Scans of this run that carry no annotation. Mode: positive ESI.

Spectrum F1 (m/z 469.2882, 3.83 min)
Abundant: 469.2887
Low abundance: 119.0600; 121.0749; 133.0771; 145.0780; 147.0934; 157.0790; 159.0966; 169.0804; 173.1134; 187.1297; 199.1303; 427.2373; 467.2675

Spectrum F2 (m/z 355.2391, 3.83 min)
Abundant: 353.2213
Less abundant: 355.2358
Low abundance: 91.0243; 95.0568; 107.0563; 119.0579; 121.0770; 126.1007; 133.0753; 159.0984; 173.1118; 223.1299; 229.0430; 311.1156

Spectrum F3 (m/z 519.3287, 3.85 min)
Abundant: 519.3290
Less abundant: 119.0596; 173.1120; 185.1131; 187.1283; 203.1250; 205.1423; 231.1220; 233.1375; 437.3003; 455.3104; 473.3206; 501.3187; 517.3111

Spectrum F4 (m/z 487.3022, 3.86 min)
Abundant: 487.3006
Less abundant: 121.0749; 145.0777; 147.0942; 159.0941; 173.1120; 175.1273; 191.1241; 203.1255; 213.1103; 451.2750; 469.2976; 471.3053; 485.2859

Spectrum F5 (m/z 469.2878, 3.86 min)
Abundant: 469.2881
Less abundant: 102.0625; 119.0584; 133.0753; 135.0916; 140.0435; 145.0774; 157.0801; 159.0960; 161.1105; 173.1132; 201.1454; 211.1289; 467.2649

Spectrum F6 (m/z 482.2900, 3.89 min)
Abundant: 125.9965; 135.0927; 159.0946; 161.1119; 175.1280; 201.1452; 208.0458; 215.1639; 321.2475; 339.2592; 464.2797; 465.2856
Less abundant: 121.0753; 133.0767

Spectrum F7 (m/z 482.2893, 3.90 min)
Abundant: 125.9965; 161.1101; 201.1447; 208.0468; 339.2595; 464.2798
Less abundant: 133.0774; 135.0935; 147.0929; 149.1118; 159.0965; 185.1131; 213.1466; 482.2896

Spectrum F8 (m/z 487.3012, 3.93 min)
Abundant: 279.2176; 485.2794; 487.3010
Less abundant: 107.0575; 135.0935; 147.0927; 159.0957; 161.1100; 171.0959; 173.1122; 189.1078; 217.1065; 433.2653; 451.2810

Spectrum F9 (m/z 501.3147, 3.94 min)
Abundant: 121.0744; 145.0772; 159.0963; 173.1116; 175.1279; 185.1127; 187.1297; 190.0303; 457.2904; 464.2814; 465.2921; 483.3017; 499.2964; 501.3150

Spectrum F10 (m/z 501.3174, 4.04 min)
Abundant: 501.3160
Less abundant: 147.0950; 161.1104; 173.1121; 175.1273; 185.1122; 187.1287; 190.0304; 203.1247; 219.1212; 457.3250; 483.3086; 499.2715; 499.2964

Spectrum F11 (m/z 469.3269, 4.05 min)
Abundant: 467.2733
Less abundant: 133.0770; 187.1292
Low abundance: 105.0424; 107.0577; 119.0590; 131.0622; 145.0786; 147.0936; 159.0935; 173.1111; 175.1274; 185.1138; 203.1247

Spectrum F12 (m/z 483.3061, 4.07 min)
Abundant: 119.0604; 131.0612; 133.0770; 159.0962; 161.1113; 171.0963; 173.1119; 175.1279; 185.1118; 187.1291; 203.1261; 233.1383; 465.2970; 481.2882

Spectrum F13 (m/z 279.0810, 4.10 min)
Abundant: 201.0285; 219.0400; 279.0810
Less abundant: 173.0310; 202.0320
Low abundance: 128.0368; 171.0145; 183.0157; 220.0441

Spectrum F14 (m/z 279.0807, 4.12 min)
Abundant: 201.0285; 219.0402; 279.0806
Less abundant: 173.0313; 202.0315
Low abundance: 129.0456; 135.0928; 154.0577; 171.0147; 174.0353; 183.0151; 184.0186; 203.0323; 220.0455

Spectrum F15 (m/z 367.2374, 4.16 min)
Abundant: 367.2353
Less abundant: 95.0555; 207.0803; 365.1869
Low abundance: 121.0749; 133.0765; 135.0544; 153.0678; 161.1148; 173.1127; 175.0925; 184.0532; 191.0864; 293.1258

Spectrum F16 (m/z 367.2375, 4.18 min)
Abundant: 367.2367
Less abundant: 365.1845
Low abundance: 105.0406; 119.0592; 121.0753; 133.0758; 151.0515; 159.0956; 195.0808; 207.0798; 212.1471; 221.0951; 293.1212; 365.2224

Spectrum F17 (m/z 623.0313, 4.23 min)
Abundant: 540.0036; 623.0318
Less abundant: 393.9640; 413.9708; 415.9673; 455.9819; 475.9896; 477.9854; 558.0148
Low abundance: 289.9324; 331.9450; 351.9525; 457.9829; 541.0076

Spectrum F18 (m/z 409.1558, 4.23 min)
Abundant: 409.1570
Less abundant: 118.0602; 281.1213; 407.2352
Low abundance: 119.0610; 133.0760; 143.0635; 145.0777; 147.0942; 157.0804; 173.1128; 185.1133; 199.1318; 213.0235

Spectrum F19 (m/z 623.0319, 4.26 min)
Abundant: 540.0037; 623.0321
Less abundant: 393.9639; 413.9713; 415.9671; 455.9830; 475.9899; 477.9855; 558.0159
Low abundance: 289.9323; 331.9441; 351.9495; 457.9814; 541.0073

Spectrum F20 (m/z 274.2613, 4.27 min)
Abundant: 274.2611
Less abundant: 88.0446; 106.0582; 256.2512
Low abundance: 81.0381; 105.0417; 107.0579; 133.0771; 145.0767; 157.0823; 171.0982; 212.2224; 230.2314; 257.2557

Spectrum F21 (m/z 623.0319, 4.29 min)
Abundant: 540.0045; 623.0314
Less abundant: 331.9423; 393.9635; 413.9706; 455.9826; 475.9881; 477.9852; 558.0142
Low abundance: 289.9323; 351.9493; 415.9660; 457.9789; 541.0049

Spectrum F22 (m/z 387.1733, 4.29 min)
Abundant: 105.0420
Less abundant: 106.0463; 121.0387
Low abundance: 79.0226; 93.0406; 95.0553; 103.0260; 107.0569; 109.0738; 119.0225; 129.0282; 131.0229; 159.0963; 241.0686

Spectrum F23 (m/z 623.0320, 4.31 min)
Abundant: 540.0040; 623.0313
Less abundant: 331.9438; 393.9639; 413.9707; 415.9654; 455.9830; 475.9901; 477.9862; 541.0063; 558.0160
Low abundance: 289.9297; 351.9513; 457.9791

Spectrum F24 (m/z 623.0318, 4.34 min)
Abundant: 540.0037; 623.0318
Less abundant: 331.9443; 393.9633; 413.9694; 415.9675; 455.9833; 475.9896; 477.9851; 558.0166
Low abundance: 289.9302; 351.9521; 457.9810; 541.0076

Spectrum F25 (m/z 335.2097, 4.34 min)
Abundant: 335.2080
Less abundant: 121.0756; 333.1590; 333.1950
Low abundance: 81.0371; 105.0418; 131.0611; 151.0889; 159.0949; 173.1111; 207.0815; 259.0735; 277.1665; 317.2003

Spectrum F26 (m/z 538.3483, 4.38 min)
Abundant: 184.0537
Less abundant: 104.0787; 520.3382
Low abundance: 86.0664; 105.0830; 124.9744; 185.0574; 258.0979; 337.2663; 502.3257; 521.3419; 522.3415; 535.2736; 536.3179

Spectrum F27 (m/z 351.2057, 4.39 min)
Abundant: 207.0820
Less abundant: 163.0890; 263.1108; 351.2030
Low abundance: 105.0422; 121.0364; 135.0573; 191.0860; 204.0929; 205.1028; 208.0866; 222.1040; 275.1871; 333.1977

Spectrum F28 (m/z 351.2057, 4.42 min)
Abundant: 207.0816
Less abundant: 222.1060; 263.1117
Low abundance: 163.0872; 179.0854; 205.1030; 208.0838; 221.0993; 259.0722; 275.1844; 277.1259; 291.1446; 333.1925; 351.2037

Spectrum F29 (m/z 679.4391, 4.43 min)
Abundant: 207.0818; 351.2054
Less abundant: 222.1074; 333.1935; 334.1957; 335.2097; 352.2086; 365.2216; 367.2015
Low abundance: 336.2139; 349.1878; 355.2366; 366.2253; 367.2318

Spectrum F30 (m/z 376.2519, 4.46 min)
Abundant: 376.2522
Less abundant: 209.1113; 275.1616; 292.1906; 293.1760; 302.1749
Low abundance: 125.0456; 208.1283; 210.1137; 218.1130; 219.0965; 294.1766; 303.1776; 358.2385

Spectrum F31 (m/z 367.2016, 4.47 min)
Abundant: 207.0819
Less abundant: 170.0965; 224.1112; 365.2257
Low abundance: 95.0572; 131.0252; 135.0536; 195.0813; 205.1021; 208.0851; 221.0980; 242.1252; 333.1946; 367.2022

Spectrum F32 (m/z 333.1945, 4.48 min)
Abundant: 207.0806; 333.1939
Less abundant: 121.0767; 221.0959; 225.0934
Low abundance: 105.0452; 119.0593; 123.0529; 124.0855; 136.0280; 201.1460; 315.1944; 317.1991; 331.1817

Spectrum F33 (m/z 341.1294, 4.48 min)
Abundant: 131.0243; 164.9972; 269.0678
Less abundant: 103.0257; 183.0103; 219.0486; 270.0712; 323.1177; 341.1288
Low abundance: 132.0278; 163.0173; 166.0012; 191.0522; 251.0551

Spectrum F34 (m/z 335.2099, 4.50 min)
Abundant: 335.2095
Less abundant: 333.1930
Low abundance: 105.0420; 119.0588; 123.0536; 124.0863; 133.0736; 136.0299; 145.0765; 147.0934; 179.0837; 220.1231; 225.0911; 317.1933

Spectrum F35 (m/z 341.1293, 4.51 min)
Abundant: 131.0248; 164.9974; 219.0481; 269.0686
Less abundant: 103.0249; 176.9975; 177.0349; 183.0096; 237.0620; 270.0691; 323.1150; 341.1320
Low abundance: 122.9824; 220.0538

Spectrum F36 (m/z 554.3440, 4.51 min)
Abundant: 184.0535; 424.2055
Less abundant: 104.0783; 189.1462; 425.2041; 536.3304; 551.3181; 552.3214; 554.3392
Low abundance: 185.0563; 283.1107; 335.2169; 520.3300; 551.2719

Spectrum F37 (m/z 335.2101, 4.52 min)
Abundant: 335.2088
Less abundant: 333.1938
Low abundance: 79.0240; 81.0378; 93.0397; 115.0257; 133.0789; 145.0799; 155.0640; 171.0971; 176.9999; 221.0995; 225.0902

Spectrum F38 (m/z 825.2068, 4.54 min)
Abundant: 147.0209
Less abundant: 335.2106; 437.1876
Low abundance: 119.0224; 148.0252; 287.0417; 333.1927; 336.2173; 337.2239; 349.1897; 351.2036; 411.2617; 438.1866; 511.2957

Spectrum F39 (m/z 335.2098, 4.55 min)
Abundant: 335.2099
Less abundant: 159.0947; 333.1949
Low abundance: 91.0246; 113.9437; 119.0612; 123.0926; 133.0744; 147.0929; 161.1121; 201.1438; 224.1366; 317.1995; 333.1614

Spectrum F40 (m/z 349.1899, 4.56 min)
Abundant: 263.1108
Less abundant: 107.0587; 121.0354; 135.0537; 189.0684; 207.0811; 221.0996; 261.0948; 331.1764; 349.1870
Low abundance: 163.0876; 201.1470; 333.1978; 347.1635

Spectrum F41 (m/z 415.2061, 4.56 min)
Abundant: 119.0592
Less abundant: 107.0581; 135.0562
Low abundance: 91.0238; 105.0421; 109.0734; 117.0434; 120.0641; 123.0549; 133.0402; 133.0756; 169.0794; 184.0521; 413.2823

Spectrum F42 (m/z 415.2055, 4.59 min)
Abundant: 119.0591
Less abundant: 107.0580; 120.0637; 135.0563
Low abundance: 91.0234; 117.0431; 133.0411; 135.0934; 136.0578; 159.0938; 163.0901; 189.1096; 205.1395; 413.2816

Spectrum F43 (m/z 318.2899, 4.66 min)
Abundant: 282.2664; 300.2775
Less abundant: 252.2531; 254.2672; 256.2502; 264.2551; 270.2646; 283.2670; 318.2910
Low abundance: 60.0101; 69.0378; 95.0554; 107.0577; 265.2519

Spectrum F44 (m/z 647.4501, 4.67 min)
Abundant: 335.2103
Less abundant: 336.2130; 337.2243
Low abundance: 261.2061; 279.2196; 318.2908; 331.1785; 332.1803; 333.1920; 334.1981; 338.2286; 645.3621

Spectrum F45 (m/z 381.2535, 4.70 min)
Abundant: 381.2527
Less abundant: 379.2014
Low abundance: 111.0526; 119.0582; 133.0755; 135.0906; 351.2536

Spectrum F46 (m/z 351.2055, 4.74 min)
Abundant: 131.0241
Less abundant: 103.0277; 177.0354; 179.0132; 191.0169; 193.0319; 193.0665; 197.0262; 219.0485; 265.0728; 281.1048; 283.0832; 349.1887; 351.2066

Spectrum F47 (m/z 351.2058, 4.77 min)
Abundant: 103.0262; 131.0235; 177.0341; 283.0844
Less abundant: 179.0127; 191.0520; 193.0333; 197.0256; 221.0992; 281.1086; 297.0977; 349.1897
Low abundance: 219.0638; 265.0734

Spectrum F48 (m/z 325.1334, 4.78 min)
Abundant: 91.0239; 105.0421; 131.0241; 203.0520
Less abundant: 103.0262; 132.0288; 149.0017; 167.0126; 219.0492; 221.0645; 237.0761; 255.0874; 307.1214; 309.1380

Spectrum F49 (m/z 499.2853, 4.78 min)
Abundant: 199.0033; 323.2455
Less abundant: 217.0157; 324.2491; 497.2891; 497.3483; 499.2882
Low abundance: 135.0934; 159.0935; 193.1050; 200.0064; 365.2593; 485.3144; 496.2802

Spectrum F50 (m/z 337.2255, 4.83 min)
Abundant: 337.2254
Less abundant: 219.0489
Low abundance: 81.0401; 109.0740; 119.0611; 123.0886; 135.0906; 213.0955; 256.2491; 257.0573; 257.2143; 257.2562; 321.1711; 335.2093

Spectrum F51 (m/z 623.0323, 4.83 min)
Abundant: 540.0036; 623.0318
Less abundant: 393.9635; 413.9709; 415.9658; 455.9825; 475.9894; 477.9845; 558.0141
Low abundance: 331.9426; 351.9539; 373.9556; 457.9768; 541.0054

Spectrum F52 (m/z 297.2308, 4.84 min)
Abundant: 256.0575; 284.0569
Less abundant: 81.0378; 83.0545; 93.0387; 95.0569; 105.0406; 107.0592; 109.0737; 121.0774; 147.0972; 161.1113; 211.1280; 295.2043

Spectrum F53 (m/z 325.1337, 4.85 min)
Abundant: 131.0240; 203.0520; 253.0724; 307.1218; 325.1335
Less abundant: 103.0256; 149.0007; 167.0128; 221.0650
Low abundance: 132.0294; 147.0564; 175.0541; 211.0563; 308.1259

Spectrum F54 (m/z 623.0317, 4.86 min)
Abundant: 540.0039; 623.0317
Less abundant: 393.9635; 413.9702; 455.9821; 475.9905; 477.9848; 558.0143
Low abundance: 289.9315; 331.9428; 351.9525; 415.9656; 457.9796; 541.0054

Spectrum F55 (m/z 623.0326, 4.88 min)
Abundant: 540.0043; 623.0320
Less abundant: 331.9446; 393.9641; 413.9716; 415.9656; 455.9832; 475.9900; 477.9851; 558.0150
Low abundance: 289.9300; 351.9520; 457.9755; 541.0056

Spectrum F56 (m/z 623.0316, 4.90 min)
Abundant: 540.0043; 623.0315
Less abundant: 393.9640; 413.9717; 415.9659; 455.9839; 475.9897; 477.9851; 541.0052; 558.0159
Low abundance: 289.9312; 331.9440; 351.9526; 395.9602

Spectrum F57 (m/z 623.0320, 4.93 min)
Abundant: 540.0034; 623.0314
Less abundant: 331.9432; 393.9637; 413.9706; 415.9662; 455.9843; 475.9897; 477.9854; 558.0143
Low abundance: 289.9313; 351.9510; 457.9790; 541.0056

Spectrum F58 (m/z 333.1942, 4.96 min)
Abundant: 333.1924
Low abundance: 81.0393; 91.0237; 95.0554; 96.0575; 131.0641; 133.0750; 135.0572; 135.0944; 149.0718; 227.1237; 276.1453

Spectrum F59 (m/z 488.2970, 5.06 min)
Abundant: 190.0305
Less abundant: 162.0331; 191.0349
Low abundance: 109.0742; 119.0594; 121.0764; 133.0764; 144.0212; 172.0182; 175.1270; 187.1282; 189.1451; 201.1456; 313.2611

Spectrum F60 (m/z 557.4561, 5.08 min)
Abundant: 557.4529
Less abundant: 95.0554; 147.0940; 175.1266; 521.4341; 539.4399
Low abundance: 109.0739; 119.0592; 121.0770; 133.0756; 135.0911; 161.1104; 189.1445; 317.2352

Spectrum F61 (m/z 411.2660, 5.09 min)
Abundant: 169.0262; 281.1238
Less abundant: 156.0172; 282.1267
Low abundance: 95.9889; 96.9962; 109.0739; 112.9936; 119.0596; 183.0451; 188.0096; 211.0772; 393.2553; 411.2628

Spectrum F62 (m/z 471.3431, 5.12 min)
Abundant: 471.3431
Less abundant: 189.1448; 235.1533; 425.3363
Low abundance: 121.0748; 133.0768; 135.0932; 175.1280; 201.1459; 217.1420; 271.1933; 317.2013; 407.3249; 426.3382

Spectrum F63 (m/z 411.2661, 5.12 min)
Abundant: 281.1234
Less abundant: 169.0266; 282.1285
Low abundance: 96.9955; 119.0590; 133.0344; 156.0176; 183.0416; 184.0553; 211.0790; 255.2180; 283.1287; 312.2784; 393.2520

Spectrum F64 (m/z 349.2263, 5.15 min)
Abundant: 349.2257
Less abundant: 195.0783
Low abundance: 91.0256; 95.0569; 105.0422; 119.0601; 121.0744; 159.0951; 196.0849

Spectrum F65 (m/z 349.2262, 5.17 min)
Abundant: 349.2261
Less abundant: 195.0796
Low abundance: 107.0566; 126.0656; 196.0803; 220.1114; 291.2150; 319.2153

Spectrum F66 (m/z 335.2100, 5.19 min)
Abundant: 335.2100
Less abundant: 133.0781; 205.0633
Low abundance: 95.0572; 105.0383; 119.0586; 123.0869; 145.0776; 151.0907; 157.0805; 159.0930; 187.1275; 224.1434; 253.1866

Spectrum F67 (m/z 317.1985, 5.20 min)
Abundant: 317.1993
Less abundant: 81.0390
Low abundance: 91.0234; 107.0573; 109.0727; 133.0757; 145.0754; 147.0595; 175.1265; 183.0984; 189.1095; 216.1354; 225.1431; 315.1486

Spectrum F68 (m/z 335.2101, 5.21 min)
Abundant: 335.2102
Low abundance: 91.0233; 107.0574; 135.0912; 147.0946; 149.1074; 191.0483; 205.0689; 219.0823; 225.1440; 333.1907

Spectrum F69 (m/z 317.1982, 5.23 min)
Abundant: 317.1975
Low abundance: 81.0375; 91.0234; 95.0565; 105.0430; 119.0563; 133.0801; 135.0942; 147.0942; 149.0746; 225.1406; 271.1132; 271.1950; 273.1298

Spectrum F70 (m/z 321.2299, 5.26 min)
Abundant: 321.2300
Less abundant: 95.0555; 109.0746; 119.0583; 273.1254; 319.1904
Low abundance: 81.0379; 123.0539; 123.0922; 133.0780; 147.0928; 223.0569; 245.2072; 263.2234

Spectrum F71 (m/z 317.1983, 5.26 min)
Abundant: 317.1974
Less abundant: 81.0386; 95.0552; 97.0721; 105.0392; 109.0727; 123.0911; 147.0921
Low abundance: 79.0235; 83.0549; 119.0585; 133.0747; 135.0915; 245.2129

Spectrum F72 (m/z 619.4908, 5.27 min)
Abundant: 321.2299
Less abundant: 322.2334
Low abundance: 138.0671; 303.2184; 317.1987; 318.2015; 319.2086; 323.2366; 393.9633; 477.9856; 540.0040; 558.0150

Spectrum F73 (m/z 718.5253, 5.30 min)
Abundant: 207.0816; 420.2661
Less abundant: 123.0033; 208.0852; 266.1227; 421.2693
Low abundance: 121.9953; 124.0100; 154.9968; 177.1047; 183.0788; 195.1175; 319.2138; 422.2721

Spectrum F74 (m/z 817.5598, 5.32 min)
Abundant: 207.0818; 420.2667
Less abundant: 208.0853; 266.1231; 421.2696
Low abundance: 121.9953; 123.0034; 124.0112; 154.9969; 177.1054; 183.0810; 319.2144; 337.2262; 422.2727

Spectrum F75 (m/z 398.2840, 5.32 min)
Abundant: 84.0137; 118.0235
Less abundant: 81.0384; 95.0564; 100.0111; 101.0188; 109.0736; 121.0751; 133.0766; 147.0935; 245.2114
Low abundance: 83.0546; 107.0574; 119.0589

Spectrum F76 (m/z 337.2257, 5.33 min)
Abundant: 207.0819; 296.2463
Less abundant: 95.0565; 177.1048; 261.2068; 278.2360; 297.2488
Low abundance: 81.0380; 93.0392; 109.0742; 128.1183; 208.0859; 227.0714; 335.1819

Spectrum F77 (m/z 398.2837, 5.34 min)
Abundant: 84.0134; 118.0236
Less abundant: 81.0385; 93.0401; 95.0564; 97.0724; 101.0182; 109.0743; 119.0593; 121.0754; 133.0768; 147.0942; 161.1107; 245.2120

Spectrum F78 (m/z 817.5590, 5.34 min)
Abundant: 207.0818; 420.2666
Less abundant: 123.0035; 208.0848; 266.1229; 421.2699
Low abundance: 124.0111; 154.9965; 177.1050; 184.0528; 195.1166; 319.2148; 337.2258; 422.2708

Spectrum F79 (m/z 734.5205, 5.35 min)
Abundant: 207.0816
Less abundant: 208.0852; 420.2657
Low abundance: 121.9958; 123.0034; 124.0103; 154.9968; 177.1049; 195.1165; 266.1231; 267.1270; 319.2144; 337.2259; 421.2690

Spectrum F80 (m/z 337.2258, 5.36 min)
Abundant: 207.0817; 296.2464
Less abundant: 95.0563; 278.2350; 297.2511
Low abundance: 81.0387; 93.0401; 121.0746; 140.0840; 177.1048; 208.0855; 261.2086; 279.2367; 320.2482

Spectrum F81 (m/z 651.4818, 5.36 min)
Abundant: 207.0818; 337.2259
Less abundant: 177.1055; 208.0854; 338.2291
Low abundance: 184.0538; 195.1173; 319.2141; 341.1970; 351.2432; 352.2435; 353.1912; 353.2569; 371.2023

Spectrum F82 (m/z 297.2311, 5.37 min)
Abundant: 183.1183
Less abundant: 81.0387; 95.0563; 109.0737; 169.1379; 184.1219; 251.2227
Low abundance: 79.0224; 93.0402; 107.0578; 121.0754; 135.0923; 141.1037; 153.1051

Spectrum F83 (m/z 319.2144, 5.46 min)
Abundant: 319.2134
Less abundant: 128.0833
Low abundance: 107.0569; 119.0587; 121.0371; 143.0570; 151.0342; 163.0350; 219.0518; 229.0900; 255.0951; 275.2064

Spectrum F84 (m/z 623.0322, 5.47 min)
Abundant: 540.0042; 623.0321
Less abundant: 331.9437; 393.9648; 413.9715; 415.9668; 455.9824; 475.9894; 477.9866; 541.0073; 558.0156
Low abundance: 351.9510; 457.9774; 621.3977

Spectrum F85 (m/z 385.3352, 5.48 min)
Abundant: 268.2868; 310.2992
Less abundant: 95.0556; 97.0367; 97.0715; 269.2894; 292.2896; 293.2721; 311.2969; 385.3356
Low abundance: 69.0362; 83.0547; 149.1089; 282.3065

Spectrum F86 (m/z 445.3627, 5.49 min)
Abundant: 121.0751; 175.0913; 191.0894; 269.1750; 287.1884; 409.3387; 427.3500; 428.3560; 445.3607
Less abundant: 95.0565; 109.0727; 145.0783; 157.0800; 159.0942

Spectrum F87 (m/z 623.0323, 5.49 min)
Abundant: 540.0038; 623.0309
Less abundant: 331.9450; 393.9638; 413.9711; 415.9669; 455.9837; 475.9900; 477.9857; 558.0145; 621.3969
Low abundance: 289.9309; 351.9524; 541.0049

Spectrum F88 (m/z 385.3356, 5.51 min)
Abundant: 268.2871; 310.2996
Less abundant: 83.0546; 95.0559; 97.0350; 97.0732; 103.0229; 109.0730; 123.0905; 269.2919; 292.2871; 293.2761; 311.2978; 385.3340

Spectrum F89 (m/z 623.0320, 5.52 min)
Abundant: 540.0042; 623.0319
Less abundant: 393.9650; 415.9658; 455.9828; 475.9903; 477.9853; 558.0153
Low abundance: 331.9448; 351.9511; 413.9702; 457.9793; 541.0062; 621.3960

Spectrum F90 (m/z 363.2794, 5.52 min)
Abundant: 363.2769
Less abundant: 361.2628
Low abundance: 234.1337

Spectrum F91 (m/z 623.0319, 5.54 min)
Abundant: 540.0038; 623.0320
Less abundant: 331.9442; 393.9640; 413.9714; 415.9673; 455.9837; 475.9892; 477.9860; 558.0146
Low abundance: 289.9315; 351.9522; 457.9795; 541.0067

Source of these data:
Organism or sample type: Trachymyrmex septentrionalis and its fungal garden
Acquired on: impact HD
Study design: Extracts of Trachymyrmex septentrionalis fungus gardens were collected on sampling trips in New Jersey (2017) and North Carolina (2019) and profiled by LC-MS/MS. The design is observational, comparing sampling region and garden chamber, with blanks, QC and standards included.
This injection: latitude and longitude as deposited: 39.71 N, 74.56 W; extract: dichloromethane:methanol 2:1; material: fungus garden; chamber: top
Dataset: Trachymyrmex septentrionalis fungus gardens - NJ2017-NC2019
